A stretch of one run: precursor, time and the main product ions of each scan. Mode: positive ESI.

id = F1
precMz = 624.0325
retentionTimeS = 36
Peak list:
mz 331.952 y 1
mz 351.958 y 1
mz 393.969 y 3
mz 413.975 y 1
mz 415.971 y 2
mz 455.986 y 2
mz 475.990 y 3
mz 477.986 y 5
mz 540.005 y 12
mz 541.006 y 1
mz 558.014 y 4
mz 622.028 y 100
mz 624.031 y 2

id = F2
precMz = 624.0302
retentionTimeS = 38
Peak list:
mz 289.941 y 2
mz 331.952 y 2
mz 351.959 y 1
mz 393.969 y 3
mz 413.976 y 2
mz 415.970 y 2
mz 455.986 y 2
mz 475.992 y 3
mz 477.987 y 4
mz 540.004 y 11
mz 541.005 y 2
mz 558.014 y 4
mz 622.029 y 100
mz 624.030 y 2

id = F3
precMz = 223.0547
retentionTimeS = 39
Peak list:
mz 77.111 y 6
mz 96.944 y 6
mz 97.969 y 8
mz 103.054 y 7
mz 107.060 y 39
mz 108.068 y 67
mz 109.071 y 9
mz 113.960 y 6
mz 118.930 y 7
mz 120.081 y 6
mz 120.108 y 7
mz 121.030 y 7
mz 126.981 y 8
mz 127.976 y 6
mz 132.961 y 6
mz 133.058 y 8
mz 136.928 y 7
mz 144.816 y 9
mz 149.022 y 79
mz 150.026 y 10
mz 159.077 y 15
mz 160.011 y 6
mz 166.965 y 8
mz 168.053 y 11
mz 169.058 y 15
mz 184.031 y 8
mz 184.963 y 6
mz 185.080 y 100
mz 186.089 y 82
mz 187.029 y 7
mz 187.089 y 24
mz 196.935 y 7
mz 204.888 y 6
mz 213.864 y 7
mz 221.056 y 17
mz 223.052 y 15

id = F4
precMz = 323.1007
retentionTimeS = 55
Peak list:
mz 100.989 y 18
mz 126.028 y 11
mz 129.111 y 10
mz 136.061 y 51
mz 136.986 y 11
mz 141.889 y 9
mz 145.015 y 80
mz 160.205 y 9
mz 162.071 y 15
mz 163.027 y 47
mz 164.054 y 33
mz 172.040 y 10
mz 172.084 y 9
mz 178.072 y 12
mz 181.038 y 20
mz 188.013 y 16
mz 188.074 y 11
mz 189.042 y 100
mz 190.039 y 11
mz 207.052 y 53
mz 227.934 y 9
mz 231.051 y 27
mz 233.070 y 83
mz 234.069 y 16
mz 245.876 y 10
mz 250.879 y 23
mz 251.079 y 48
mz 268.894 y 11
mz 277.093 y 75
mz 278.097 y 12
mz 279.099 y 11
mz 303.136 y 9
mz 304.891 y 10
mz 312.835 y 18
mz 313.844 y 12
mz 321.126 y 13

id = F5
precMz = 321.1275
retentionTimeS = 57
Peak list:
mz 63.898 y 12
mz 100.989 y 16
mz 112.050 y 14
mz 119.034 y 10
mz 120.077 y 10
mz 121.101 y 10
mz 136.060 y 42
mz 139.118 y 11
mz 143.005 y 11
mz 144.072 y 11
mz 145.016 y 52
mz 147.062 y 27
mz 147.097 y 11
mz 148.068 y 11
mz 161.014 y 12
mz 163.027 y 32
mz 164.050 y 12
mz 170.063 y 11
mz 188.016 y 10
mz 188.070 y 18
mz 189.041 y 78
mz 189.072 y 32
mz 193.898 y 10
mz 205.032 y 10
mz 206.059 y 10
mz 207.054 y 100
mz 222.140 y 12
mz 233.069 y 69
mz 234.067 y 10
mz 250.878 y 22
mz 251.076 y 61
mz 256.870 y 10
mz 267.878 y 14
mz 277.094 y 80
mz 278.097 y 22
mz 312.832 y 11

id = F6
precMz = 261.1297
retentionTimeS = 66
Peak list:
mz 98.979 y 9
mz 117.937 y 6
mz 121.084 y 9
mz 129.097 y 10
mz 135.982 y 7
mz 136.062 y 10
mz 142.904 y 8
mz 144.957 y 9
mz 146.113 y 7
mz 148.056 y 7
mz 150.075 y 8
mz 152.035 y 6
mz 152.898 y 7
mz 155.994 y 12
mz 158.995 y 15
mz 172.956 y 7
mz 173.993 y 7
mz 175.143 y 7
mz 177.974 y 8
mz 183.124 y 6
mz 188.044 y 7
mz 197.993 y 7
mz 198.962 y 7
mz 204.021 y 7
mz 205.079 y 7
mz 208.957 y 8
mz 209.952 y 8
mz 213.007 y 8
mz 218.931 y 7
mz 220.868 y 9
mz 220.945 y 7
mz 221.081 y 7
mz 236.952 y 7
mz 238.951 y 9
mz 251.870 y 7
mz 261.131 y 100

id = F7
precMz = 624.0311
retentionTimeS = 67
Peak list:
mz 331.952 y 2
mz 351.959 y 1
mz 393.969 y 4
mz 413.976 y 2
mz 415.970 y 2
mz 455.986 y 3
mz 457.981 y 1
mz 475.991 y 3
mz 477.987 y 5
mz 540.004 y 12
mz 541.007 y 2
mz 558.014 y 4
mz 622.029 y 100
mz 624.030 y 2

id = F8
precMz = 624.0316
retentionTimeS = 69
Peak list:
mz 331.952 y 2
mz 351.959 y 1
mz 393.969 y 3
mz 413.976 y 2
mz 415.970 y 2
mz 455.986 y 2
mz 475.991 y 2
mz 477.988 y 5
mz 540.005 y 12
mz 541.007 y 2
mz 558.014 y 4
mz 622.029 y 100
mz 624.029 y 3

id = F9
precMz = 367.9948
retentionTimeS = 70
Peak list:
mz 71.096 y 11
mz 98.977 y 11
mz 100.992 y 16
mz 143.001 y 10
mz 145.018 y 24
mz 145.037 y 9
mz 150.985 y 12
mz 158.016 y 10
mz 163.027 y 20
mz 165.967 y 12
mz 167.021 y 9
mz 172.990 y 9
mz 181.041 y 13
mz 189.042 y 68
mz 193.043 y 12
mz 202.072 y 9
mz 207.052 y 21
mz 208.049 y 9
mz 215.058 y 20
mz 225.063 y 18
mz 231.053 y 11
mz 233.067 y 77
mz 234.071 y 18
mz 251.079 y 43
mz 259.086 y 15
mz 277.093 y 80
mz 278.098 y 9
mz 301.944 y 9
mz 307.140 y 16
mz 311.840 y 9
mz 314.369 y 11
mz 321.122 y 100
mz 322.125 y 17
mz 323.810 y 10
mz 327.084 y 9
mz 337.198 y 10

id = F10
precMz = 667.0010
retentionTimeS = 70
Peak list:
mz 104.053 y 4
mz 149.023 y 3
mz 164.080 y 3
mz 182.960 y 4
mz 231.035 y 3
mz 254.067 y 4
mz 254.981 y 3
mz 310.840 y 4
mz 331.959 y 3
mz 339.220 y 4
mz 357.204 y 3
mz 366.026 y 5
mz 395.962 y 4
mz 413.682 y 4
mz 414.977 y 4
mz 416.978 y 5
mz 428.846 y 3
mz 436.944 y 3
mz 451.810 y 4
mz 473.896 y 3
mz 477.981 y 7
mz 485.744 y 4
mz 514.840 y 4
mz 540.005 y 23
mz 562.009 y 3
mz 568.725 y 4
mz 602.019 y 7
mz 611.475 y 3
mz 619.954 y 4
mz 621.920 y 3
mz 622.027 y 100
mz 623.029 y 11
mz 623.116 y 5
mz 624.018 y 5
mz 626.867 y 4
mz 638.236 y 4

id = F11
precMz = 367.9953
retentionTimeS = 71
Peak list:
mz 100.996 y 10
mz 101.058 y 10
mz 111.080 y 9
mz 115.107 y 10
mz 121.084 y 12
mz 136.059 y 19
mz 136.078 y 10
mz 145.016 y 21
mz 159.002 y 10
mz 163.000 y 11
mz 163.026 y 16
mz 171.003 y 9
mz 178.022 y 11
mz 185.052 y 13
mz 189.043 y 50
mz 207.052 y 33
mz 211.080 y 9
mz 233.069 y 55
mz 233.159 y 12
mz 234.070 y 18
mz 248.970 y 9
mz 251.083 y 14
mz 251.205 y 10
mz 252.081 y 12
mz 252.985 y 13
mz 255.130 y 9
mz 259.071 y 11
mz 271.959 y 10
mz 277.096 y 60
mz 278.096 y 29
mz 321.121 y 100
mz 322.125 y 21
mz 329.883 y 10
mz 337.165 y 10
mz 339.214 y 11
mz 366.247 y 10

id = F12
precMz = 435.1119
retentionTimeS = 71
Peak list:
mz 121.081 y 12
mz 129.104 y 30
mz 141.965 y 13
mz 155.044 y 14
mz 163.024 y 12
mz 171.891 y 14
mz 177.066 y 14
mz 185.066 y 14
mz 188.014 y 35
mz 189.041 y 71
mz 201.855 y 13
mz 207.059 y 42
mz 233.067 y 50
mz 238.089 y 14
mz 249.036 y 14
mz 251.080 y 18
mz 252.100 y 14
mz 267.107 y 14
mz 272.202 y 18
mz 272.697 y 15
mz 275.108 y 13
mz 277.092 y 45
mz 277.140 y 15
mz 286.820 y 16
mz 295.188 y 13
mz 296.891 y 14
mz 301.678 y 13
mz 305.154 y 16
mz 307.140 y 14
mz 313.006 y 13
mz 319.187 y 13
mz 321.119 y 100
mz 329.170 y 19
mz 329.963 y 13
mz 331.218 y 13
mz 427.711 y 13

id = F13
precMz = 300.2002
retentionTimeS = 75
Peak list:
mz 110.073 y 10
mz 111.120 y 11
mz 130.054 y 9
mz 131.045 y 9
mz 133.085 y 100
mz 134.087 y 10
mz 136.064 y 15
mz 137.979 y 9
mz 139.050 y 9
mz 140.993 y 9
mz 147.071 y 9
mz 152.102 y 9
mz 161.063 y 9
mz 166.975 y 10
mz 169.062 y 10
mz 176.868 y 9
mz 177.110 y 49
mz 186.085 y 9
mz 198.072 y 9
mz 201.875 y 12
mz 202.869 y 11
mz 203.102 y 9
mz 206.096 y 8
mz 212.854 y 10
mz 214.880 y 8
mz 215.883 y 11
mz 224.029 y 11
mz 233.839 y 9
mz 236.891 y 9
mz 238.945 y 9
mz 254.156 y 9
mz 258.916 y 9
mz 260.957 y 9
mz 263.871 y 10
mz 268.884 y 18
mz 282.895 y 10

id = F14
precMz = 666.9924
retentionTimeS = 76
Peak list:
mz 120.082 y 5
mz 198.128 y 5
mz 211.146 y 5
mz 254.055 y 5
mz 280.067 y 5
mz 283.898 y 5
mz 329.320 y 6
mz 352.946 y 5
mz 353.954 y 6
mz 391.983 y 5
mz 401.093 y 7
mz 405.872 y 5
mz 412.067 y 7
mz 414.228 y 5
mz 415.977 y 5
mz 455.074 y 5
mz 455.986 y 5
mz 457.991 y 6
mz 472.694 y 5
mz 476.818 y 5
mz 477.993 y 5
mz 486.818 y 5
mz 497.995 y 5
mz 517.071 y 5
mz 520.026 y 6
mz 529.589 y 5
mz 530.509 y 5
mz 540.001 y 30
mz 564.169 y 5
mz 582.012 y 5
mz 602.016 y 9
mz 621.707 y 5
mz 622.025 y 100
mz 622.113 y 9
mz 623.026 y 35
mz 624.033 y 5

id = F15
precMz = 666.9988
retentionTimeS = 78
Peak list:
mz 133.032 y 5
mz 135.025 y 5
mz 136.058 y 5
mz 183.005 y 5
mz 186.967 y 6
mz 306.047 y 5
mz 309.947 y 4
mz 320.812 y 5
mz 326.064 y 5
mz 333.957 y 5
mz 355.310 y 4
mz 360.963 y 5
mz 373.964 y 4
mz 376.278 y 5
mz 393.959 y 4
mz 401.204 y 4
mz 404.212 y 4
mz 412.947 y 4
mz 423.152 y 4
mz 475.996 y 5
mz 499.085 y 5
mz 502.703 y 4
mz 531.480 y 5
mz 540.004 y 13
mz 545.177 y 5
mz 558.021 y 6
mz 580.958 y 4
mz 602.017 y 6
mz 603.020 y 5
mz 621.910 y 5
mz 622.026 y 100
mz 622.130 y 5
mz 623.024 y 20
mz 624.025 y 9
mz 624.218 y 4
mz 637.990 y 5

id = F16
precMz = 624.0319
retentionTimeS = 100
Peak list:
mz 331.951 y 2
mz 351.959 y 1
mz 393.969 y 3
mz 413.975 y 2
mz 415.971 y 2
mz 455.987 y 2
mz 475.990 y 3
mz 477.988 y 5
mz 540.004 y 12
mz 541.005 y 2
mz 558.015 y 3
mz 622.029 y 100
mz 624.031 y 2

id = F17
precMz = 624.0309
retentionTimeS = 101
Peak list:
mz 331.953 y 2
mz 351.960 y 1
mz 393.968 y 3
mz 413.975 y 2
mz 415.970 y 2
mz 455.986 y 2
mz 457.980 y 1
mz 475.991 y 3
mz 477.988 y 5
mz 540.005 y 11
mz 541.006 y 2
mz 558.014 y 4
mz 622.029 y 100
mz 624.033 y 2

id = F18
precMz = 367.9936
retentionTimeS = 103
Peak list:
mz 95.084 y 14
mz 100.968 y 24
mz 126.149 y 12
mz 129.932 y 13
mz 133.100 y 12
mz 145.017 y 49
mz 156.009 y 12
mz 163.026 y 30
mz 171.032 y 12
mz 179.054 y 11
mz 181.037 y 11
mz 182.892 y 14
mz 189.041 y 53
mz 190.044 y 19
mz 207.054 y 48
mz 208.057 y 21
mz 222.078 y 12
mz 233.068 y 91
mz 234.075 y 15
mz 234.121 y 14
mz 249.083 y 14
mz 251.078 y 48
mz 255.073 y 11
mz 259.085 y 22
mz 259.133 y 11
mz 277.095 y 84
mz 278.093 y 29
mz 279.817 y 14
mz 283.115 y 12
mz 283.142 y 12
mz 318.141 y 12
mz 320.859 y 12
mz 321.122 y 100
mz 322.122 y 39
mz 325.155 y 11
mz 330.859 y 13

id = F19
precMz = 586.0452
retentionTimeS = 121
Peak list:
mz 136.056 y 19
mz 137.062 y 10
mz 148.121 y 11
mz 152.055 y 9
mz 160.069 y 9
mz 167.999 y 10
mz 171.152 y 8
mz 208.962 y 9
mz 284.123 y 10
mz 291.963 y 9
mz 303.064 y 8
mz 308.811 y 10
mz 312.128 y 9
mz 316.901 y 11
mz 331.952 y 11
mz 351.968 y 9
mz 383.211 y 9
mz 393.961 y 9
mz 411.986 y 8
mz 412.087 y 9
mz 413.977 y 15
mz 419.980 y 10
mz 431.096 y 9
mz 445.117 y 9
mz 446.838 y 10
mz 468.847 y 11
mz 476.119 y 9
mz 505.055 y 11
mz 507.909 y 10
mz 537.998 y 9
mz 540.005 y 9
mz 554.209 y 12
mz 558.009 y 100
mz 560.025 y 9
mz 562.640 y 10
mz 586.041 y 16

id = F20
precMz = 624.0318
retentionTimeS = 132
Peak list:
mz 289.942 y 1
mz 331.952 y 2
mz 351.958 y 1
mz 393.969 y 3
mz 413.974 y 2
mz 415.969 y 2
mz 455.987 y 2
mz 475.991 y 3
mz 477.987 y 5
mz 540.004 y 12
mz 541.007 y 1
mz 558.014 y 4
mz 622.028 y 100
mz 624.032 y 2

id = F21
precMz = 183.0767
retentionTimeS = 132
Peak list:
mz 72.024 y 8
mz 95.970 y 8
mz 96.995 y 8
mz 97.968 y 100
mz 98.972 y 8
mz 100.934 y 8
mz 100.992 y 32
mz 101.929 y 6
mz 101.951 y 12
mz 102.933 y 8
mz 104.027 y 9
mz 112.989 y 7
mz 113.038 y 10
mz 113.965 y 29
mz 116.944 y 8
mz 117.037 y 11
mz 119.004 y 7
mz 119.034 y 7
mz 124.988 y 14
mz 126.044 y 10
mz 126.967 y 7
mz 128.939 y 10
mz 138.126 y 9
mz 139.053 y 19
mz 139.992 y 9
mz 141.956 y 14
mz 143.013 y 8
mz 145.015 y 40
mz 148.059 y 14
mz 149.025 y 12
mz 153.147 y 7
mz 157.013 y 8
mz 161.064 y 9
mz 163.029 y 16
mz 166.159 y 9
mz 183.079 y 10

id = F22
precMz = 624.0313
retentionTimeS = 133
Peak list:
mz 289.942 y 1
mz 331.952 y 2
mz 351.959 y 2
mz 393.969 y 3
mz 413.974 y 2
mz 415.970 y 2
mz 455.986 y 2
mz 457.980 y 1
mz 475.991 y 3
mz 477.987 y 5
mz 540.005 y 12
mz 541.007 y 1
mz 558.016 y 4
mz 622.029 y 100
mz 624.032 y 2

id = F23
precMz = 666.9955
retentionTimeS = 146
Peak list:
mz 120.064 y 5
mz 138.016 y 4
mz 190.105 y 5
mz 255.136 y 6
mz 287.937 y 5
mz 294.066 y 5
mz 294.936 y 5
mz 322.867 y 4
mz 329.974 y 4
mz 330.179 y 5
mz 336.064 y 5
mz 354.963 y 5
mz 372.221 y 4
mz 393.969 y 7
mz 395.971 y 5
mz 397.011 y 4
mz 398.961 y 4
mz 401.113 y 4
mz 402.017 y 6
mz 445.247 y 4
mz 454.781 y 4
mz 477.982 y 5
mz 491.782 y 4
mz 521.755 y 5
mz 523.682 y 5
mz 540.002 y 20
mz 541.003 y 4
mz 545.748 y 5
mz 548.901 y 5
mz 579.718 y 5
mz 582.112 y 5
mz 621.251 y 6
mz 622.026 y 100
mz 623.031 y 21
mz 624.313 y 5
mz 657.991 y 4

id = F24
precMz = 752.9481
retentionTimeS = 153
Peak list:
mz 128.002 y 15
mz 129.051 y 20
mz 207.947 y 17
mz 216.100 y 16
mz 383.924 y 14
mz 404.032 y 18
mz 425.883 y 14
mz 428.920 y 15
mz 455.981 y 19
mz 476.982 y 15
mz 477.978 y 18
mz 489.479 y 18
mz 499.982 y 20
mz 540.001 y 57
mz 550.266 y 14
mz 552.965 y 16
mz 562.003 y 17
mz 569.005 y 17
mz 582.013 y 32
mz 582.886 y 15
mz 588.326 y 15
mz 589.938 y 15
mz 602.014 y 21
mz 622.027 y 42
mz 675.945 y 14
mz 695.938 y 15
mz 705.978 y 18
mz 709.930 y 27
mz 710.921 y 15
mz 711.928 y 45
mz 712.917 y 22
mz 713.926 y 16
mz 729.927 y 100
mz 730.929 y 21
mz 731.908 y 17
mz 731.943 y 20

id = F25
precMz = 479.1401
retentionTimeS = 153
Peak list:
mz 98.973 y 6
mz 129.099 y 8
mz 133.064 y 8
mz 140.083 y 6
mz 145.017 y 7
mz 167.057 y 8
mz 207.050 y 12
mz 208.064 y 6
mz 217.047 y 7
mz 225.919 y 8
mz 233.070 y 29
mz 251.076 y 10
mz 253.124 y 7
mz 266.948 y 6
mz 277.094 y 20
mz 277.152 y 7
mz 286.887 y 6
mz 298.871 y 7
mz 298.946 y 8
mz 299.056 y 6
mz 305.964 y 8
mz 321.121 y 39
mz 322.113 y 7
mz 330.342 y 7
mz 332.042 y 6
mz 336.906 y 7
mz 340.253 y 6
mz 341.240 y 7
mz 365.147 y 100
mz 366.147 y 17
mz 367.150 y 7
mz 375.207 y 7
mz 389.004 y 6
mz 398.378 y 8
mz 404.796 y 7
mz 414.321 y 8

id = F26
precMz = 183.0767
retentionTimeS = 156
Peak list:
mz 95.038 y 8
mz 95.968 y 8
mz 97.968 y 35
mz 98.971 y 13
mz 100.930 y 9
mz 100.991 y 42
mz 104.028 y 15
mz 104.987 y 10
mz 113.038 y 8
mz 113.963 y 18
mz 114.945 y 8
mz 115.026 y 8
mz 117.039 y 9
mz 119.003 y 13
mz 119.034 y 9
mz 124.975 y 8
mz 125.037 y 8
mz 126.042 y 16
mz 130.043 y 8
mz 135.055 y 8
mz 139.050 y 42
mz 140.055 y 11
mz 145.017 y 100
mz 146.021 y 8
mz 148.057 y 9
mz 149.008 y 15
mz 150.939 y 7
mz 153.859 y 8
mz 160.047 y 11
mz 161.064 y 29
mz 162.062 y 15
mz 163.026 y 35
mz 163.061 y 9
mz 171.061 y 11
mz 177.045 y 8
mz 181.037 y 28

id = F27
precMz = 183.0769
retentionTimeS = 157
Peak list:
mz 90.946 y 8
mz 95.023 y 11
mz 95.970 y 8
mz 97.968 y 52
mz 98.975 y 15
mz 100.991 y 50
mz 104.030 y 16
mz 112.985 y 16
mz 117.037 y 9
mz 118.947 y 11
mz 119.002 y 19
mz 119.036 y 11
mz 124.048 y 8
mz 124.991 y 21
mz 125.892 y 8
mz 126.040 y 18
mz 128.937 y 8
mz 138.042 y 10
mz 139.050 y 39
mz 139.097 y 8
mz 139.815 y 9
mz 141.956 y 13
mz 143.000 y 19
mz 145.016 y 100
mz 145.047 y 10
mz 148.066 y 9
mz 152.066 y 9
mz 157.021 y 9
mz 159.030 y 9
mz 161.063 y 52
mz 163.026 y 89
mz 169.013 y 8
mz 171.030 y 9
mz 171.904 y 10
mz 177.042 y 15
mz 183.077 y 16

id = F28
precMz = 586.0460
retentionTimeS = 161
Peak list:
mz 87.996 y 10
mz 103.052 y 12
mz 112.048 y 11
mz 142.031 y 11
mz 151.078 y 10
mz 155.089 y 11
mz 165.052 y 12
mz 167.083 y 11
mz 169.091 y 10
mz 188.006 y 12
mz 213.106 y 10
mz 260.200 y 11
mz 272.931 y 10
mz 292.146 y 10
mz 320.930 y 10
mz 331.975 y 13
mz 335.853 y 17
mz 341.145 y 12
mz 349.961 y 12
mz 351.208 y 11
mz 359.255 y 13
mz 413.984 y 24
mz 426.158 y 11
mz 434.007 y 11
mz 450.156 y 11
mz 455.744 y 10
mz 455.991 y 13
mz 458.357 y 10
mz 474.866 y 11
mz 483.294 y 12
mz 503.163 y 12
mz 552.773 y 11
mz 558.013 y 100
mz 558.339 y 12
mz 559.047 y 13
mz 586.049 y 46

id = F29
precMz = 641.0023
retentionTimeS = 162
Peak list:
mz 167.999 y 11
mz 189.960 y 8
mz 205.039 y 11
mz 237.066 y 9
mz 244.089 y 11
mz 255.057 y 9
mz 257.158 y 10
mz 269.940 y 9
mz 270.983 y 10
mz 285.703 y 9
mz 288.999 y 9
mz 296.200 y 10
mz 306.134 y 9
mz 310.984 y 10
mz 339.201 y 9
mz 356.663 y 10
mz 362.169 y 9
mz 383.114 y 8
mz 387.969 y 9
mz 396.219 y 9
mz 416.241 y 9
mz 455.984 y 20
mz 456.066 y 8
mz 467.106 y 10
mz 477.968 y 11
mz 498.168 y 10
mz 515.065 y 8
mz 540.003 y 12
mz 561.976 y 13
mz 582.017 y 13
mz 592.998 y 10
mz 602.019 y 100
mz 603.031 y 13
mz 620.001 y 8
mz 628.202 y 11

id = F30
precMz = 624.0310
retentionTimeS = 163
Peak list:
mz 289.942 y 1
mz 331.952 y 2
mz 351.958 y 1
mz 393.970 y 3
mz 413.975 y 2
mz 415.971 y 2
mz 455.986 y 3
mz 475.992 y 3
mz 477.988 y 5
mz 540.005 y 13
mz 541.006 y 2
mz 558.014 y 4
mz 622.029 y 100
mz 624.031 y 2

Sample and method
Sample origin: Homo sapiens
Acquired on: maXis
Run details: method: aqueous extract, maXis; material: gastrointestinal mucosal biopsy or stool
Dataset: Human dataset
Keywords: Human, Gastrointestinal tract
